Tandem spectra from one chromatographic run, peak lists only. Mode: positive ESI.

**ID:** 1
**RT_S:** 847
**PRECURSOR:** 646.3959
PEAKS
613.349 ... 2
334.239 ... 3
333.323 ... 3
333.228 ... 19
332.220 ... 83
331.184 ... 3
317.191 ... 3
316.198 ... 24
315.197 ... 100
299.203 ... 12
297.173 ... 4
283.220 ... 2
269.202 ... 2
213.169 ... 2
203.130 ... 2
191.158 ... 2
165.086 ... 3

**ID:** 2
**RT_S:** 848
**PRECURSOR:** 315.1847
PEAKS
297.186 ... 40
279.174 ... 29
269.188 ... 36
239.147 ... 29
227.141 ... 43
225.127 ... 34
213.126 ... 100
199.146 ... 65
199.111 ... 32
197.135 ... 25
195.115 ... 54
185.101 ... 28
176.118 ... 22
175.113 ... 97
171.082 ... 54
161.095 ... 59
145.102 ... 22
143.086 ... 27
135.080 ... 34
109.102 ... 27
107.086 ... 29
81.071 ... 30

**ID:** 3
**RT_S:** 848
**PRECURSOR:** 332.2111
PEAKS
316.197 ... 19
315.194 ... 75
298.185 ... 27
297.185 ... 100
279.172 ... 39
269.190 ... 53
255.170 ... 22
227.175 ... 18
227.142 ... 36
225.128 ... 31
215.139 ... 11
214.128 ... 16
213.126 ... 91
201.127 ... 11
199.147 ... 34
185.094 ... 15
175.112 ... 42
173.095 ... 15
161.095 ... 24
137.060 ... 12
135.081 ... 22
113.023 ... 12

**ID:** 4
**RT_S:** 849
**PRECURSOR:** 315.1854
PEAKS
297.189 ... 28
279.171 ... 31
269.188 ... 47
239.135 ... 23
227.173 ... 29
227.140 ... 35
225.125 ... 28
214.129 ... 26
213.128 ... 93
199.143 ... 48
195.118 ... 48
185.128 ... 33
185.096 ... 28
175.111 ... 100
171.115 ... 22
171.079 ... 32
161.094 ... 66
159.077 ... 23
157.103 ... 27
135.081 ... 39
109.101 ... 23
95.086 ... 22

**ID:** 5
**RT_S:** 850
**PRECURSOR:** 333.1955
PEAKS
315.194 ... 96
298.190 ... 33
297.186 ... 100
279.174 ... 36
269.191 ... 57
255.170 ... 20
231.142 ... 13
227.138 ... 31
225.132 ... 25
213.129 ... 71
199.148 ... 51
187.139 ... 19
185.094 ... 13
175.113 ... 50
161.094 ... 25
147.113 ... 16
145.102 ... 20
137.060 ... 22
135.083 ... 18
113.021 ... 34
107.083 ... 15
95.086 ... 14

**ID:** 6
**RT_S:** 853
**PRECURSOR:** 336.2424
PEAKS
301.217 ... 32
283.202 ... 47
255.209 ... 18
203.188 ... 22
191.179 ... 18
189.164 ... 52
187.147 ... 23
161.128 ... 34
161.095 ... 21
159.118 ... 24
149.131 ... 29
147.115 ... 32
145.106 ... 23
139.074 ... 20
137.059 ... 32
133.101 ... 21
121.100 ... 100
119.087 ... 21
109.101 ... 20
105.070 ... 24
95.087 ... 32
81.070 ... 43

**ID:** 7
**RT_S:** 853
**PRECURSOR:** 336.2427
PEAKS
301.217 ... 36
283.204 ... 39
255.211 ... 30
203.183 ... 27
189.163 ... 99
187.147 ... 32
173.094 ... 22
161.136 ... 34
159.121 ... 23
149.130 ... 37
147.117 ... 28
145.099 ... 27
137.059 ... 44
135.116 ... 37
123.116 ... 25
121.101 ... 100
109.101 ... 38
107.086 ... 50
105.070 ... 21
95.085 ... 60
93.070 ... 40
81.070 ... 35

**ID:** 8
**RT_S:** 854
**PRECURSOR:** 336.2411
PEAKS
301.219 ... 36
283.205 ... 45
255.208 ... 21
203.179 ... 45
191.178 ... 21
189.165 ... 68
161.136 ... 22
159.118 ... 24
149.132 ... 31
147.115 ... 24
137.058 ... 27
135.116 ... 22
133.101 ... 23
123.118 ... 21
121.102 ... 100
119.083 ... 21
109.101 ... 25
107.084 ... 41
105.070 ... 25
95.084 ... 51
93.070 ... 26
81.070 ... 48

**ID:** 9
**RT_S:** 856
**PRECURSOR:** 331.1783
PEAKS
297.183 ... 17
267.174 ... 16
251.182 ... 16
239.135 ... 20
225.131 ... 27
213.126 ... 26
211.111 ... 16
201.125 ... 41
199.113 ... 44
191.107 ... 30
175.113 ... 22
174.103 ... 42
173.094 ... 100
161.130 ... 18
161.095 ... 17
159.081 ... 24
137.059 ... 26
135.079 ... 21
123.080 ... 16
119.085 ... 18
113.021 ... 21
95.087 ... 22

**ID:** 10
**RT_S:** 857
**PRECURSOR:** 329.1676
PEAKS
313.185 ... 13
269.185 ... 17
225.125 ... 14
201.125 ... 45
200.118 ... 13
199.112 ... 82
191.108 ... 100
188.123 ... 14
187.105 ... 13
175.116 ... 13
174.101 ... 20
173.097 ... 83
161.093 ... 13
159.079 ... 13
151.079 ... 16
145.100 ... 12
137.062 ... 31
135.083 ... 26
121.065 ... 18
113.022 ... 16
95.087 ... 32
95.053 ... 12

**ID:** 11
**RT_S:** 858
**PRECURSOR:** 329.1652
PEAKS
313.182 ... 13
311.156 ... 12
293.149 ... 12
267.169 ... 13
265.155 ... 18
237.127 ... 23
229.119 ... 34
202.129 ... 20
201.128 ... 52
199.113 ... 67
192.108 ... 16
191.107 ... 100
175.075 ... 13
174.103 ... 25
173.095 ... 100
163.109 ... 17
159.109 ... 12
159.084 ... 16
151.076 ... 23
137.058 ... 54
135.079 ... 20
95.087 ... 32

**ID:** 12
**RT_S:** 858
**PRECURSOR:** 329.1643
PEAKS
313.182 ... 11
293.151 ... 11
275.146 ... 11
267.187 ... 11
239.135 ... 12
236.115 ... 12
213.125 ... 14
201.129 ... 50
199.113 ... 80
192.113 ... 14
191.109 ... 100
188.120 ... 10
175.075 ... 10
173.098 ... 61
158.068 ... 11
151.078 ... 19
145.099 ... 15
137.060 ... 28
135.081 ... 12
113.023 ... 11
95.085 ... 14
81.070 ... 15

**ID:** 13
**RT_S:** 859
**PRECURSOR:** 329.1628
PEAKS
275.135 ... 13
267.173 ... 11
265.155 ... 12
229.125 ... 17
213.122 ... 11
202.128 ... 17
201.126 ... 52
200.117 ... 12
199.112 ... 72
192.109 ... 16
191.106 ... 100
174.102 ... 30
173.096 ... 59
159.080 ... 13
151.075 ... 23
145.102 ... 14
137.062 ... 39
135.080 ... 18
121.066 ... 13
107.082 ... 12
95.086 ... 29
81.069 ... 24

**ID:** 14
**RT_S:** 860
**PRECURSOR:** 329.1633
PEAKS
275.151 ... 20
269.154 ... 12
265.155 ... 12
237.129 ... 15
229.120 ... 14
223.148 ... 12
223.110 ... 18
217.117 ... 11
201.129 ... 49
199.111 ... 80
192.110 ... 20
191.105 ... 100
187.108 ... 15
174.101 ... 14
173.095 ... 51
172.086 ... 14
159.082 ... 13
151.075 ... 23
145.100 ... 11
137.057 ... 37
95.086 ... 13
81.067 ... 13

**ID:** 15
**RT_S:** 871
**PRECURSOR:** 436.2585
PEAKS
299.199 ... 52
282.191 ... 12
281.187 ... 49
271.207 ... 9
264.185 ... 10
263.179 ... 51
253.196 ... 27
225.163 ... 12
225.126 ... 28
223.151 ... 11
211.146 ... 37
190.168 ... 19
189.163 ... 100
187.150 ... 11
169.100 ... 11
159.114 ... 30
157.103 ... 10
155.070 ... 21
138.061 ... 9
137.059 ... 50
95.087 ... 9
81.069 ... 25

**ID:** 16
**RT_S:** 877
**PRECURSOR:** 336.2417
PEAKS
319.224 ... 25
301.216 ... 73
283.203 ... 23
273.220 ... 44
255.208 ... 32
175.111 ... 74
163.144 ... 28
159.116 ... 40
149.131 ... 47
147.116 ... 36
135.118 ... 32
135.080 ... 59
133.103 ... 37
123.118 ... 22
121.100 ... 100
121.064 ... 25
119.085 ... 35
109.100 ... 34
107.085 ... 57
95.084 ... 63
93.070 ... 31
81.071 ... 37

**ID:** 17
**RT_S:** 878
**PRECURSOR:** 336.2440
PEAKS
319.224 ... 31
301.210 ... 86
283.207 ... 41
273.222 ... 51
255.209 ... 45
229.158 ... 45
175.115 ... 78
159.114 ... 31
149.132 ... 64
147.112 ... 33
135.117 ... 35
135.081 ... 63
133.098 ... 37
121.101 ... 100
121.064 ... 33
119.084 ... 41
109.103 ... 48
107.086 ... 38
105.068 ... 26
95.084 ... 57
93.070 ... 45
81.070 ... 40

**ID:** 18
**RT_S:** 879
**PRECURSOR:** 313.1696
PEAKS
295.177 ... 13
277.158 ... 10
269.185 ... 14
268.175 ... 24
267.175 ... 100
239.139 ... 22
237.126 ... 10
227.135 ... 15
226.132 ... 7
225.129 ... 16
215.139 ... 12
213.129 ... 7
211.152 ... 8
185.094 ... 12
173.099 ... 20
159.118 ... 7
145.140 ... 6
135.080 ... 8
133.102 ... 6
119.086 ... 14
107.081 ... 7
95.086 ... 8

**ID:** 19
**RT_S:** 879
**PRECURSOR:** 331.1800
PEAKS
295.167 ... 30
277.159 ... 20
267.174 ... 85
253.195 ... 32
239.140 ... 23
225.123 ... 35
215.140 ... 19
211.145 ... 26
203.141 ... 29
175.113 ... 100
173.096 ... 65
161.095 ... 38
159.118 ... 20
159.078 ... 24
157.104 ... 19
145.103 ... 23
137.060 ... 93
135.080 ... 60
119.084 ... 25
107.084 ... 24
95.086 ... 32
81.070 ... 42

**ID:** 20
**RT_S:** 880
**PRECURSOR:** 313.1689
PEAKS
297.181 ... 6
295.166 ... 16
285.182 ... 7
269.188 ... 22
268.177 ... 36
267.175 ... 100
249.168 ... 7
239.139 ... 14
227.141 ... 17
225.123 ... 6
215.142 ... 14
200.120 ... 6
199.113 ... 6
185.095 ... 7
175.113 ... 8
173.097 ... 18
172.086 ... 6
161.096 ... 7
145.099 ... 10
135.081 ... 8
95.084 ... 9
91.055 ... 6

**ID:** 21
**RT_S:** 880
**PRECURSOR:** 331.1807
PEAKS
295.167 ... 20
268.179 ... 18
267.176 ... 100
239.142 ... 21
227.142 ... 17
225.157 ... 18
225.127 ... 23
211.111 ... 19
203.141 ... 25
201.124 ... 22
175.111 ... 86
173.096 ... 63
161.096 ... 27
147.080 ... 17
137.060 ... 86
135.080 ... 57
121.099 ... 17
113.024 ... 18
109.063 ... 26
95.086 ... 30
93.070 ... 20
81.069 ... 43

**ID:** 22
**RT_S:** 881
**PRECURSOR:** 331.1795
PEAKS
268.175 ... 18
267.173 ... 100
239.147 ... 22
225.128 ... 17
203.144 ... 22
201.124 ... 18
199.114 ... 18
187.115 ... 17
185.095 ... 17
175.111 ... 84
173.097 ... 63
161.095 ... 33
159.115 ... 17
147.081 ... 17
145.101 ... 23
137.060 ... 93
135.081 ... 64
121.065 ... 23
113.022 ... 17
109.063 ... 23
95.086 ... 27
81.070 ... 30

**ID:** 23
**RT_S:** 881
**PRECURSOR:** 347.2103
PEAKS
297.179 ... 36
295.170 ... 28
269.191 ... 41
267.173 ... 100
227.144 ... 39
225.125 ... 25
215.142 ... 33
213.126 ... 45
187.144 ... 31
185.094 ... 26
175.111 ... 85
173.096 ... 34
161.134 ... 25
145.101 ... 34
137.059 ... 59
135.083 ... 58
127.038 ... 36
123.078 ... 24
119.083 ... 29
107.087 ... 24
95.085 ... 26
81.070 ... 27

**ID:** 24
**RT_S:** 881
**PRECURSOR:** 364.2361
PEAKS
329.209 ... 23
315.191 ... 25
298.188 ... 30
297.183 ... 100
279.173 ... 45
269.190 ... 85
227.148 ... 24
225.130 ... 45
215.149 ... 25
214.131 ... 26
213.126 ... 29
205.161 ... 32
197.128 ... 21
175.109 ... 25
161.134 ... 38
161.094 ... 24
145.101 ... 31
137.058 ... 69
135.080 ... 52
127.037 ... 63
107.088 ... 22
81.069 ... 25

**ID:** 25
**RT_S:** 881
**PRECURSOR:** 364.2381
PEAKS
329.210 ... 30
315.194 ... 35
298.192 ... 48
297.184 ... 82
279.175 ... 64
269.190 ... 100
251.182 ... 32
227.145 ... 52
225.127 ... 50
215.140 ... 43
213.126 ... 66
205.156 ... 56
201.094 ... 43
187.146 ... 28
175.115 ... 54
161.133 ... 71
161.096 ... 43
145.102 ... 43
137.062 ... 94
135.083 ... 40
127.038 ... 98
95.086 ... 28

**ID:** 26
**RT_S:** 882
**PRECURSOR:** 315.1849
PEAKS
295.166 ... 15
269.182 ... 31
268.178 ... 25
267.176 ... 100
241.157 ... 17
239.144 ... 26
225.125 ... 17
215.142 ... 40
187.148 ... 16
185.125 ... 16
183.127 ... 15
173.096 ... 36
163.076 ... 24
161.129 ... 15
157.100 ... 15
137.058 ... 37
135.081 ... 45
121.100 ... 20
119.084 ... 26
107.085 ... 21
105.068 ... 16
81.069 ... 34

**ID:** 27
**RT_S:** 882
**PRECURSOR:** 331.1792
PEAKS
277.161 ... 26
268.179 ... 23
267.174 ... 84
239.144 ... 21
225.127 ... 24
203.144 ... 26
201.126 ... 24
187.112 ... 21
185.094 ... 21
175.113 ... 100
173.096 ... 72
161.099 ... 26
159.115 ... 23
159.079 ... 22
137.061 ... 76
135.080 ... 86
121.066 ... 28
113.022 ... 22
109.102 ... 20
109.065 ... 32
107.086 ... 19
81.070 ... 46

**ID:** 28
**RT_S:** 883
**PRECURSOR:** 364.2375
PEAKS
315.197 ... 30
298.192 ... 20
297.184 ... 100
279.174 ... 39
269.189 ... 81
243.139 ... 19
227.148 ... 23
225.125 ... 32
215.143 ... 45
213.127 ... 54
205.158 ... 26
201.091 ... 40
199.145 ... 21
187.146 ... 19
175.113 ... 27
163.075 ... 24
161.131 ... 45
145.100 ... 21
137.060 ... 67
135.080 ... 33
127.039 ... 48
81.070 ... 21

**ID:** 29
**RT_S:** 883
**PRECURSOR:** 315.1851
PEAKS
297.184 ... 23
269.187 ... 31
268.176 ... 27
267.173 ... 100
227.138 ... 29
215.143 ... 28
213.124 ... 30
175.112 ... 27
173.098 ... 27
163.078 ... 22
161.132 ... 30
161.094 ... 28
159.117 ... 25
145.100 ... 26
137.058 ... 68
135.080 ... 90
119.084 ... 37
107.085 ... 63
105.068 ... 26
95.086 ... 32
93.071 ... 25
81.071 ... 38

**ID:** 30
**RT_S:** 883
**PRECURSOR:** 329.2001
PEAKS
297.188 ... 12
269.188 ... 18
267.173 ... 66
239.145 ... 17
227.148 ... 12
225.128 ... 22
213.126 ... 42
197.131 ... 12
195.120 ... 12
185.096 ... 18
175.111 ... 100
173.096 ... 45
161.098 ... 22
159.083 ... 13
137.059 ... 47
135.081 ... 55
121.064 ... 16
113.027 ... 18
111.044 ... 16
107.087 ... 12
95.088 ... 18
81.068 ... 29

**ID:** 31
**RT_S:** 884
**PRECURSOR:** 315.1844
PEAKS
297.185 ... 27
269.190 ... 31
267.174 ... 44
215.146 ... 21
201.089 ... 30
197.127 ... 22
175.109 ... 35
163.074 ... 27
161.126 ... 23
157.099 ... 20
145.101 ... 26
137.060 ... 100
135.112 ... 21
135.082 ... 84
123.041 ... 20
119.084 ... 52
109.103 ... 23
109.064 ... 27
107.087 ... 40
105.070 ... 35
95.084 ... 52
81.069 ... 50

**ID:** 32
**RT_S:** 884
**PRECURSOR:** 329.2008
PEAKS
297.184 ... 28
279.174 ... 21
269.187 ... 47
267.171 ... 100
227.146 ... 33
225.125 ... 30
215.142 ... 22
213.127 ... 84
203.144 ... 18
199.115 ... 19
175.111 ... 93
173.096 ... 39
161.095 ... 64
137.060 ... 62
135.080 ... 54
127.041 ... 21
121.063 ... 26
109.101 ... 28
109.068 ... 21
107.084 ... 20
95.086 ... 32
81.069 ... 43

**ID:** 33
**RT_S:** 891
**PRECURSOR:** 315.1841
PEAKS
244.144 ... 23
243.138 ... 100
225.128 ... 33
217.121 ... 24
215.142 ... 38
201.092 ... 43
199.111 ... 27
197.133 ... 34
189.090 ... 25
161.133 ... 24
159.117 ... 34
157.104 ... 25
151.074 ... 33
147.114 ... 30
145.101 ... 45
137.058 ... 32
123.044 ... 29
119.086 ... 29
107.084 ... 34
105.069 ... 43
95.084 ... 37
81.071 ... 33

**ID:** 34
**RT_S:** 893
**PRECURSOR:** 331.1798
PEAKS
315.196 ... 37
297.186 ... 31
295.163 ... 23
243.136 ... 65
225.127 ... 27
201.129 ... 60
199.113 ... 49
175.116 ... 26
173.095 ... 24
161.131 ... 28
161.095 ... 33
159.117 ... 25
151.076 ... 29
145.101 ... 47
137.060 ... 100
133.100 ... 26
123.081 ... 26
109.066 ... 23
107.083 ... 24
95.083 ... 37
93.070 ... 33
81.070 ... 77

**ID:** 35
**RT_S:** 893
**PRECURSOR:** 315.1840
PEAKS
297.187 ... 19
244.141 ... 23
243.139 ... 100
217.121 ... 19
215.142 ... 31
201.090 ... 36
199.110 ... 35
197.132 ... 33
189.090 ... 26
187.075 ... 30
175.076 ... 19
161.133 ... 20
159.115 ... 26
157.101 ... 22
151.075 ... 21
145.101 ... 34
137.063 ... 18
119.086 ... 26
107.087 ... 26
105.070 ... 31
95.087 ... 21
81.069 ... 19

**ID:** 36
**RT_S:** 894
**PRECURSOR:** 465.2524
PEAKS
297.183 ... 100
281.191 ... 15
280.178 ... 28
279.173 ... 90
269.188 ... 30
261.165 ... 30
252.185 ... 21
251.181 ... 73
223.107 ... 16
189.166 ... 14
187.146 ... 73
185.130 ... 37
171.118 ... 14
169.094 ... 15
160.120 ... 17
159.117 ... 78
157.103 ... 41
145.098 ... 34
141.095 ... 21
137.057 ... 23
119.085 ... 20
113.025 ... 14

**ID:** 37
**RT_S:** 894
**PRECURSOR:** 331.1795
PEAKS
315.193 ... 14
271.166 ... 13
253.157 ... 16
243.139 ... 23
215.143 ... 13
201.125 ... 21
199.115 ... 14
175.109 ... 18
161.134 ... 13
161.096 ... 21
151.074 ... 18
145.102 ... 16
137.059 ... 100
135.081 ... 37
123.044 ... 13
121.099 ... 14
121.066 ... 14
119.085 ... 15
109.065 ... 23
107.085 ... 20
95.085 ... 15
81.070 ... 48

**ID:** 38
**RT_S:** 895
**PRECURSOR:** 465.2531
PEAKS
298.191 ... 19
297.184 ... 100
280.182 ... 17
279.175 ... 63
269.187 ... 17
261.163 ... 30
252.181 ... 18
251.179 ... 64
237.123 ... 12
187.147 ... 47
185.134 ... 14
171.114 ... 14
160.122 ... 13
159.117 ... 86
157.102 ... 43
145.101 ... 16
141.093 ... 14
131.087 ... 11
123.080 ... 14
119.084 ... 11
105.068 ... 18
95.084 ... 16

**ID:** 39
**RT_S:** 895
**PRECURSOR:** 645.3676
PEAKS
332.220 ... 4
331.190 ... 14
317.202 ... 2
316.200 ... 22
315.196 ... 100
314.190 ... 5
313.176 ... 23
297.223 ... 3
297.183 ... 7
295.172 ... 8
271.163 ... 3
269.194 ... 2
268.176 ... 4
267.172 ... 5
253.165 ... 4
243.134 ... 4
241.117 ... 2
175.110 ... 5
137.058 ... 5

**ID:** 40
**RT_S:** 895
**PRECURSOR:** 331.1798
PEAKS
267.173 ... 18
253.155 ... 14
175.112 ... 22
173.097 ... 13
161.096 ... 12
159.117 ... 12
147.119 ... 12
138.063 ... 13
137.060 ... 100
135.080 ... 30
133.100 ... 12
123.045 ... 12
121.101 ... 12
121.065 ... 12
119.085 ... 16
109.100 ... 16
109.065 ... 26
107.086 ... 18
105.071 ... 12
95.084 ... 13
93.071 ... 12
81.069 ... 41

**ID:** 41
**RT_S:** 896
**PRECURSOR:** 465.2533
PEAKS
298.186 ... 28
297.184 ... 96
280.180 ... 17
279.174 ... 74
269.195 ... 31
261.167 ... 26
252.180 ... 14
251.180 ... 60
223.110 ... 12
209.130 ... 15
199.149 ... 11
187.147 ... 60
185.134 ... 19
160.118 ... 19
159.118 ... 100
158.102 ... 16
157.100 ... 63
145.102 ... 15
141.091 ... 28
137.062 ... 16
119.087 ... 17
95.088 ... 16

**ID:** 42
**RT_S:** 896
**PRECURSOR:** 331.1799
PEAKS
295.166 ... 11
271.168 ... 12
267.175 ... 14
253.158 ... 10
175.113 ... 16
173.095 ... 10
161.131 ... 10
161.097 ... 12
151.076 ... 10
145.101 ... 10
137.059 ... 100
135.080 ... 35
133.100 ... 11
123.043 ... 16
121.100 ... 11
121.066 ... 10
109.099 ... 10
109.065 ... 18
107.085 ... 20
95.086 ... 14
93.069 ... 14
81.069 ... 42

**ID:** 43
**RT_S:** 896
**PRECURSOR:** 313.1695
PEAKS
267.175 ... 57
251.176 ... 34
243.138 ... 100
225.127 ... 26
215.143 ... 52
201.092 ... 26
199.111 ... 40
197.131 ... 29
187.148 ... 26
187.076 ... 30
185.130 ... 23
175.074 ... 22
173.098 ... 21
159.117 ... 44
157.101 ... 42
151.076 ... 27
145.103 ... 47
119.085 ... 34
107.085 ... 26
105.070 ... 23
95.085 ... 29
81.070 ... 28

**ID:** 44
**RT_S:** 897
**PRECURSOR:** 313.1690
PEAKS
295.169 ... 23
269.191 ... 21
268.178 ... 23
267.175 ... 100
251.177 ... 30
243.138 ... 66
215.142 ... 35
201.092 ... 26
199.110 ... 23
197.134 ... 26
187.147 ... 24
185.095 ... 22
175.109 ... 26
173.096 ... 24
159.116 ... 28
157.101 ... 32
145.101 ... 50
137.058 ... 28
119.087 ... 35
107.084 ... 35
105.069 ... 30
95.086 ... 50

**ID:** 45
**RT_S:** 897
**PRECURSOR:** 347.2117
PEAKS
315.195 ... 13
298.186 ... 13
297.189 ... 26
295.168 ... 14
267.171 ... 17
244.139 ... 14
243.139 ... 65
241.126 ... 14
217.157 ... 32
215.141 ... 66
199.146 ... 15
197.131 ... 36
175.112 ... 21
161.130 ... 17
145.100 ... 45
137.059 ... 32
135.081 ... 18
127.038 ... 100
107.083 ... 12
97.027 ... 54
95.086 ... 12
81.072 ... 15

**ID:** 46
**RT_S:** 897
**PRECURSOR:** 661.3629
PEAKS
333.198 ... 3
332.193 ... 12
331.189 ... 60
315.190 ... 8
314.184 ... 18
313.287 ... 3
313.180 ... 100
296.178 ... 6
295.170 ... 24
285.187 ... 7
277.156 ... 5
271.170 ... 5
268.177 ... 4
267.175 ... 21
235.092 ... 3
221.153 ... 3
203.140 ... 4
175.113 ... 17
173.096 ... 3
161.100 ... 3
137.059 ... 15
135.081 ... 3

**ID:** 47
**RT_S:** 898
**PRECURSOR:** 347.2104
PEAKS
297.183 ... 31
279.178 ... 16
269.190 ... 15
267.176 ... 20
243.138 ... 66
225.126 ... 26
217.158 ... 31
215.142 ... 69
201.089 ... 15
199.148 ... 18
197.133 ... 29
187.073 ... 17
175.111 ... 17
147.114 ... 21
145.101 ... 66
137.059 ... 46
135.079 ... 16
127.038 ... 100
107.085 ... 16
105.070 ... 20
97.028 ... 46
95.085 ... 18

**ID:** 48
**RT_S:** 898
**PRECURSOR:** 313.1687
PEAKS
268.178 ... 24
267.174 ... 100
243.137 ... 50
225.126 ... 21
223.108 ... 19
215.145 ... 34
201.091 ... 24
199.111 ... 19
197.132 ... 26
175.110 ... 20
173.095 ... 31
159.119 ... 20
157.102 ... 22
147.114 ... 19
145.100 ... 31
137.058 ... 21
131.085 ... 21
119.085 ... 32
107.084 ... 28
105.069 ... 20
95.087 ... 20
81.071 ... 30

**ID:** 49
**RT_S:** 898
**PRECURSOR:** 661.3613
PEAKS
332.197 ... 15
331.189 ... 62
315.186 ... 5
314.180 ... 23
313.180 ... 100
295.166 ... 26
285.185 ... 5
277.161 ... 7
271.166 ... 9
268.183 ... 4
267.180 ... 25
253.154 ... 4
235.095 ... 4
227.140 ... 4
221.156 ... 5
215.138 ... 5
176.115 ... 4
175.110 ... 21
173.101 ... 4
139.073 ... 5
138.062 ... 5
137.057 ... 24

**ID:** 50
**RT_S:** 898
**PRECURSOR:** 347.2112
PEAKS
315.196 ... 16
297.185 ... 30
269.188 ... 17
267.173 ... 17
243.137 ... 66
225.126 ... 18
217.161 ... 22
215.142 ... 65
199.146 ... 19
197.134 ... 18
189.088 ... 14
175.107 ... 26
147.119 ... 20
146.105 ... 18
145.101 ... 59
137.061 ... 43
135.082 ... 16
127.039 ... 100
109.063 ... 13
105.070 ... 18
97.028 ... 33
81.069 ... 14

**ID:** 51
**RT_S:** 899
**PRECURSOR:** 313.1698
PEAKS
295.172 ... 18
268.178 ... 19
267.173 ... 100
243.137 ... 35
225.129 ... 19
215.143 ... 24
201.088 ... 17
199.108 ... 27
197.134 ... 22
187.146 ... 21
185.132 ... 19
175.113 ... 23
173.097 ... 37
159.115 ... 29
151.070 ... 17
145.099 ... 37
137.058 ... 21
133.101 ... 30
119.084 ... 31
107.084 ... 31
105.070 ... 17
95.086 ... 25

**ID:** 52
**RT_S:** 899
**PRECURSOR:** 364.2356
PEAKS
347.209 ... 17
329.211 ... 29
316.192 ... 24
315.194 ... 63
298.197 ... 14
297.186 ... 67
279.175 ... 20
275.167 ... 19
269.192 ... 11
244.140 ... 13
243.137 ... 76
225.126 ... 23
217.157 ... 54
215.142 ... 38
203.178 ... 19
197.129 ... 16
147.115 ... 18
145.102 ... 49
137.060 ... 11
127.039 ... 100
107.084 ... 12
97.028 ... 23

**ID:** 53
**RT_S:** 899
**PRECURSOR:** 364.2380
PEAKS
347.229 ... 12
329.213 ... 15
316.205 ... 18
315.194 ... 47
298.187 ... 12
297.192 ... 53
279.178 ... 12
269.183 ... 15
244.138 ... 13
243.137 ... 54
241.122 ... 12
225.130 ... 26
217.159 ... 53
216.146 ... 20
215.143 ... 51
203.179 ... 26
197.137 ... 14
147.116 ... 17
145.101 ... 52
127.039 ... 100
99.038 ... 12
97.029 ... 14

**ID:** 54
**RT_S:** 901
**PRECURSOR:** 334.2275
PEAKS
299.201 ... 21
281.183 ... 14
253.190 ... 13
239.140 ... 16
201.160 ... 10
187.145 ... 10
173.131 ... 15
163.073 ... 9
159.115 ... 26
147.117 ... 10
145.102 ... 15
138.065 ... 15
137.059 ... 100
135.081 ... 15
133.102 ... 9
121.103 ... 12
109.099 ... 15
109.064 ... 17
107.085 ... 18
105.069 ... 18
95.087 ... 17
81.070 ... 22

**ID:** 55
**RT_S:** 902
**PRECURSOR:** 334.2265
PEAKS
300.201 ... 12
299.198 ... 16
281.190 ... 17
253.192 ... 12
211.148 ... 15
201.162 ... 11
173.133 ... 15
163.076 ... 15
161.132 ... 22
159.118 ... 17
157.102 ... 12
145.100 ... 15
137.059 ... 100
135.079 ... 17
121.102 ... 16
119.087 ... 12
109.102 ... 13
109.067 ... 20
107.087 ... 14
105.070 ... 16
95.087 ... 16
81.070 ... 32

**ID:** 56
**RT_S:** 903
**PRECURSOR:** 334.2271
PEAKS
299.196 ... 12
281.185 ... 10
253.197 ... 12
201.163 ... 14
187.148 ... 9
173.129 ... 16
163.075 ... 11
159.115 ... 26
147.117 ... 11
145.102 ... 14
138.060 ... 11
137.059 ... 100
135.079 ... 19
123.046 ... 11
121.102 ... 14
119.085 ... 15
109.102 ... 9
109.065 ... 14
107.084 ... 22
105.070 ... 9
93.068 ... 15
81.069 ... 29

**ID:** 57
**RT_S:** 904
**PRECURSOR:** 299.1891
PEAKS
281.188 ... 31
253.192 ... 40
201.161 ... 36
200.153 ... 31
199.144 ... 54
197.134 ... 43
183.116 ... 79
173.131 ... 46
173.096 ... 35
159.117 ... 100
157.099 ... 44
147.118 ... 45
145.101 ... 75
137.058 ... 33
121.100 ... 31
119.084 ... 58
109.101 ... 33
107.085 ... 75
105.071 ... 74
95.086 ... 38
93.070 ... 31
81.070 ... 43

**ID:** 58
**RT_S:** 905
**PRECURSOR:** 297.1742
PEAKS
281.188 ... 26
253.192 ... 21
199.148 ... 28
198.141 ... 56
197.130 ... 58
187.146 ... 25
184.118 ... 28
183.118 ... 100
173.131 ... 47
171.114 ... 20
169.098 ... 28
159.114 ... 55
157.100 ... 33
145.103 ... 36
135.080 ... 30
131.084 ... 25
121.104 ... 25
119.086 ... 28
107.086 ... 34
105.071 ... 40
93.069 ... 27
81.069 ... 32

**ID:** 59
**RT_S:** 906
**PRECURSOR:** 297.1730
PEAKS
281.185 ... 21
253.196 ... 19
201.162 ... 27
199.148 ... 20
198.139 ... 58
197.132 ... 49
185.129 ... 24
184.123 ... 19
183.116 ... 100
173.135 ... 25
173.095 ... 28
161.093 ... 21
159.116 ... 49
157.102 ... 35
145.101 ... 33
121.098 ... 20
107.086 ... 37
105.071 ... 41
95.085 ... 22
93.071 ... 19
91.055 ... 19
81.069 ... 23

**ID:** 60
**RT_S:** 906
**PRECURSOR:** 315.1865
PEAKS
215.145 ... 21
213.128 ... 21
197.132 ... 21
187.149 ... 20
175.112 ... 28
163.076 ... 33
161.132 ... 48
151.072 ... 20
147.115 ... 24
145.102 ... 28
137.059 ... 100
135.080 ... 95
133.103 ... 23
123.044 ... 25
119.086 ... 42
109.103 ... 21
109.066 ... 32
107.085 ... 51
105.071 ... 45
95.085 ... 36
93.069 ... 23
81.069 ... 44

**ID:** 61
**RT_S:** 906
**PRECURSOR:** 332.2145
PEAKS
297.183 ... 12
269.187 ... 15
187.148 ... 13
175.112 ... 13
173.095 ... 14
163.073 ... 20
161.134 ... 19
161.095 ... 11
147.116 ... 12
145.099 ... 12
137.059 ... 100
135.080 ... 43
133.100 ... 11
123.044 ... 26
119.085 ... 21
109.098 ... 18
109.064 ... 14
107.085 ... 23
105.072 ... 11
95.084 ... 12
93.070 ... 11
81.070 ... 25

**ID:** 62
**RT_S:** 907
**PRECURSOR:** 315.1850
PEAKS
297.176 ... 15
269.190 ... 21
243.136 ... 21
189.089 ... 20
175.110 ... 25
163.076 ... 37
161.132 ... 31
159.116 ... 25
147.117 ... 17
137.060 ... 100
135.079 ... 100
133.100 ... 16
131.084 ... 15
123.045 ... 18
119.085 ... 39
109.101 ... 20
109.065 ... 22
107.086 ... 41
105.068 ... 32
95.084 ... 34
91.054 ... 23
81.070 ... 56

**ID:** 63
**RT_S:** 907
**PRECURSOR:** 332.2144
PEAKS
315.197 ... 11
297.180 ... 15
269.194 ... 19
205.155 ... 12
173.093 ... 12
165.091 ... 13
163.146 ... 13
163.076 ... 24
161.132 ... 35
159.116 ... 21
147.116 ... 17
137.059 ... 100
135.080 ... 44
123.044 ... 19
121.104 ... 13
119.085 ... 28
109.064 ... 11
107.086 ... 15
105.069 ... 17
95.083 ... 12
93.068 ... 15
81.069 ... 25

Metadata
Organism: Eremophila clarkei
Acquired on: micrOTOF-Q II
Study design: Leaf extracts of 291 species and subspecies of the plant tribe Myoporeae, mainly Eremophila, were profiled by untargeted LC-MS/MS to build a molecular network of chemical diversity. Samples are grouped by phylogenetic clade, leaf traits, pollination, distribution and traditional use. Pooled QC samples are included.
Setting: eremean
Material: leaf extract
Phylogenetic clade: h12
Data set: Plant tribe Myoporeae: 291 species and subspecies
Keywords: Eremophila, Scrophulariaceae, Myoporeae, diterpenoid, serrulatane, viscidane
